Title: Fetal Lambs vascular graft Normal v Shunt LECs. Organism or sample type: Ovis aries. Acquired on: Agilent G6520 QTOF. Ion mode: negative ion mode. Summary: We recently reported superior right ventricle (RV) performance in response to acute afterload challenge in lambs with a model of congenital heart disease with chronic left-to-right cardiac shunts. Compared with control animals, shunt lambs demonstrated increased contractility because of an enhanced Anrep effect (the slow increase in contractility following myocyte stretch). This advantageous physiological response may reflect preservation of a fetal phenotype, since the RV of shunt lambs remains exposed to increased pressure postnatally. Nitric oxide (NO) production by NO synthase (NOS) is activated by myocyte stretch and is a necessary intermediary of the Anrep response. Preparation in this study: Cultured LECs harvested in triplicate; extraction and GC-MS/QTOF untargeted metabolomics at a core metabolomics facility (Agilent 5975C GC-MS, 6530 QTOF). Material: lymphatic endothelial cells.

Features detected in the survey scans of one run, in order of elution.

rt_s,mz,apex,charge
1145,116.963,1.3e3,-
1145,282.249,1.0e3,-
1146,323.931,1.0e3,-
1146,325.178,8.5e2,-
1146,396.214,8.5e2,-
1148,209.005,9.1e2,-
1148,223.019,8.1e2,-
1149,172.830,1.2e3,-
1149,191.013,8.4e2,-
1150,473.274,8.6e2,-
1150,291.199,8.2e2,-
1150,116.024,7.9e2,-
1151,222.026,9.5e2,-
1151,456.833,9.2e2,1
1151,300.997,8.6e2,-
1154,280.234,8.1e2,-
1155,155.947,1.1e3,-
1155,407.274,8.9e2,-
1156,412.826,1.3e3,-
1156,335.898,7.7e2,-
1157,256.236,1.1e3,-
1157,352.858,1.1e3,-
1158,193.027,1.4e3,-
1158,199.169,9.6e2,-
1158,138.870,8.5e2,-
1158,138.940,8.3e2,-
1158,337.896,7.7e2,-
1159,301.000,7.9e2,-
1160,216.924,1.0e3,-
1160,311.169,7.9e2,-
1160,422.844,7.8e2,-
1161,194.887,1.5e3,-
1161,807.988,1.3e3,-
1161,223.022,1.0e3,-
1161,1015.988,8.1e2,-
1161,188.937,8.1e2,-
1161,978.971,7.6e2,-
1162,284.268,1.0e3,-
1163,282.249,1.4e3,-
1164,337.899,8.7e2,-
1165,310.899,1.0e3,-
1165,581.365,8.4e2,-
1165,319.230,7.9e2,-
1166,176.929,8.4e2,-
1167,136.871,9.2e2,-
1167,161.005,7.6e2,-
1168,706.994,1.6e3,-
1169,196.878,1.3e3,-
1169,234.918,1.3e3,-
1169,424.840,1.0e3,-
1170,475.848,8.9e2,-
1171,410.851,1.4e3,-
1171,172.832,9.8e2,-
1171,390.253,8.4e2,-
1172,199.171,9.6e2,-
1173,440.858,1.1e3,-
1173,201.022,8.4e2,-
1173,291.198,7.8e2,-
1174,580.261,9.4e2,-
1174,233.924,8.9e2,-
1175,218.930,8.5e2,-
1175,335.902,8.4e2,-
1176,196.884,1.0e3,-
1178,398.858,1.2e3,-
1178,422.836,8.3e2,-
1179,252.904,1.3e3,-
1179,408.859,1.3e3,-
1179,234.919,1.0e3,-
1179,300.994,9.6e2,-
1180,278.945,1.1e3,-
1180,265.149,9.3e2,-
1181,282.252,1.1e3,-
1181,265.040,9.0e2,-
1182,311.172,9.1e2,-
1182,305.219,8.4e2,-
1183,256.897,1.5e3,-
1183,192.880,1.3e3,-
1183,581.369,8.3e2,-
1183,251.019,8.0e2,-
1183,233.042,7.7e2,-
1184,416.811,7.9e2,-
1185,396.220,9.4e2,-
1186,476.838,1.2e3,-
1186,243.966,8.1e2,-
1188,397.867,9.2e2,-
1188,325.182,8.8e2,-
1188,978.976,7.9e2,-
1189,192.886,1.3e3,-
1190,198.956,1.2e3,-
1190,234.916,1.2e3,-
1190,337.895,1.0e3,-
1190,1033.985,8.4e2,-
1191,194.884,1.6e3,-
1191,370.869,1.0e3,-
1191,250.019,8.4e2,-
1191,186.971,8.0e2,-
1191,443.256,7.9e2,-
1192,199.168,1.2e3,-
1193,300.993,1.0e3,-
1193,199.171,1.0e3,-
1193,265.035,9.5e2,-
1193,291.197,8.3e2,-
1194,201.025,1.2e3,-
1194,396.217,9.7e2,-
1194,227.198,9.3e2,-
1194,406.861,8.6e2,-
1195,256.234,8.8e2,-
1195,473.847,8.4e2,-
1195,136.870,8.3e2,-
1196,171.136,1.1e3,-
1197,807.996,1.3e3,-
1197,422.844,8.6e2,-
1197,203.017,7.9e2,-
1198,234.921,1.3e3,-
1198,410.850,1.3e3,-
1198,138.941,8.5e2,-
1199,398.862,1.1e3,-
1200,325.183,7.8e2,-
1201,278.944,9.4e2,-
1201,370.872,8.6e2,-
1201,264.030,7.7e2,-
1202,780.027,1.4e3,-
1202,252.906,1.2e3,-
1202,223.022,1.2e3,-
1203,397.864,1.3e3,-
1203,196.879,1.2e3,-
1204,174.953,1.6e3,-
1204,222.026,9.8e2,-
1204,265.149,9.6e2,-
1205,414.846,1.5e3,-
1205,325.188,8.0e2,-
1206,395.868,9.9e2,-
1207,248.970,1.6e3,-
1207,276.945,1.3e3,-
1208,410.854,1.3e3,-
1208,284.265,8.7e2,-
1208,416.815,7.8e2,-
1210,257.920,8.5e2,-
1210,291.199,7.9e2,-
1210,473.254,7.7e2,-
1211,398.859,1.2e3,-
1211,358.874,8.6e2,-
1212,252.907,1.2e3,-
1212,222.023,9.5e2,-
1212,434.870,8.8e2,-
1213,156.947,1.3e3,-
1213,234.918,1.3e3,-
1214,370.866,9.6e2,-
1214,186.972,9.5e2,-
1214,378.984,8.4e2,-
1214,218.926,7.7e2,-
1215,278.942,1.1e3,-
1215,440.854,1.1e3,-
1215,188.939,7.7e2,-
1216,199.168,1.0e3,-
1217,192.886,1.4e3,-
1217,410.848,1.2e3,-
1218,414.810,1.2e3,-
1218,354.853,8.4e2,-
1219,176.045,1.1e3,-
1219,424.836,1.1e3,-
1219,274.881,9.5e2,-
1219,227.200,9.4e2,-
1219,580.259,9.2e2,-
1219,265.151,7.7e2,-
1220,252.909,1.2e3,-
1220,191.009,7.7e2,-
1221,498.882,8.8e2,-
1221,358.880,8.2e2,-
1222,251.019,8.8e2,-
1223,256.238,9.5e2,-
1223,257.923,8.7e2,-
1224,170.833,1.2e3,-
1224,305.216,1.0e3,-
1224,1176.233,9.4e2,-
1224,311.169,7.7e2,-
1225,434.868,1.2e3,-
1228,282.251,1.3e3,-
1228,201.025,1.2e3,-
1228,196.882,1.2e3,-
1228,222.026,9.2e2,-
1228,227.202,7.9e2,-
1229,396.217,9.4e2,-
1229,284.267,9.0e2,-
1230,155.947,1.5e3,-
1230,338.894,9.5e2,-
1230,233.923,9.3e2,-
1230,325.187,7.8e2,-
1230,198.958,7.7e2,-
1231,265.035,1.3e3,-
1231,358.880,9.4e2,-
1231,265.148,8.1e2,-
1232,410.853,1.4e3,1
1232,439.864,7.7e2,-
1233,252.906,1.5e3,-
1233,251.016,9.1e2,-
1234,370.870,1.2e3,-
1234,407.277,1.1e3,-
1234,243.969,8.2e2,-
1235,158.921,7.7e2,-
